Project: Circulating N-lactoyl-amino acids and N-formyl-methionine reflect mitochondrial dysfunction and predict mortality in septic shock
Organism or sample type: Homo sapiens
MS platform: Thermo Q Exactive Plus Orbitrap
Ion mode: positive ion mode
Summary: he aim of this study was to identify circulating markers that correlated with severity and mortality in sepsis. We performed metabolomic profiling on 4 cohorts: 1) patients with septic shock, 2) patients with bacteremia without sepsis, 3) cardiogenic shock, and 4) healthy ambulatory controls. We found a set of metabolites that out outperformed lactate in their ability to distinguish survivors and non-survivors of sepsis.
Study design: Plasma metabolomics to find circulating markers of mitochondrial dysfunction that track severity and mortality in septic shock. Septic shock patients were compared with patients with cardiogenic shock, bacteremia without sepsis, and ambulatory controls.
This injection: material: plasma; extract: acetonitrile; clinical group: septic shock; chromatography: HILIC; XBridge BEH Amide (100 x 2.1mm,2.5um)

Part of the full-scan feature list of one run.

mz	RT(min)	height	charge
163.076	14.30	6.2e4	-
158.154	14.30	6.0e4	-
135.067	14.30	5.8e4	-
199.169	14.30	5.1e4	-
227.176	14.30	4.8e4	-
149.024	14.32	5.3e5	1
279.159	14.32	2.7e5	1
415.212	14.32	1.4e5	1
288.254	14.32	1.2e5	-
432.238	14.32	1.2e5	-
188.176	14.32	7.7e4	-
473.265	14.32	5.9e4	-
136.087	14.32	4.8e4	-
179.118	14.32	4.4e4	-
290.269	14.34	9.0e5	1
313.144	14.34	5.7e5	1
91.054	14.34	2.4e5	-
205.086	14.34	1.5e5	-
134.071	14.34	1.4e5	-
262.238	14.34	1.4e5	-
263.038	14.34	1.3e5	-
258.243	14.34	8.5e4	-
297.023	14.34	7.8e4	-
353.266	14.34	7.1e4	-
358.201	14.34	5.2e4	-
148.087	14.34	4.7e4	-
256.264	14.36	1.5e5	-
282.279	14.36	1.2e5	-
318.300	14.36	8.4e4	-
353.027	14.36	4.4e4	-
217.083	14.36	4.2e4	-
299.139	14.39	5.4e4	-
381.298	14.41	4.7e4	-
125.108	14.43	1.6e5	-
261.077	14.43	1.0e5	-
288.004	14.43	5.3e4	-
242.973	14.43	4.3e4	-
281.049	14.45	3.4e5	-
142.123	14.45	1.2e5	-
258.279	14.45	1.1e5	-
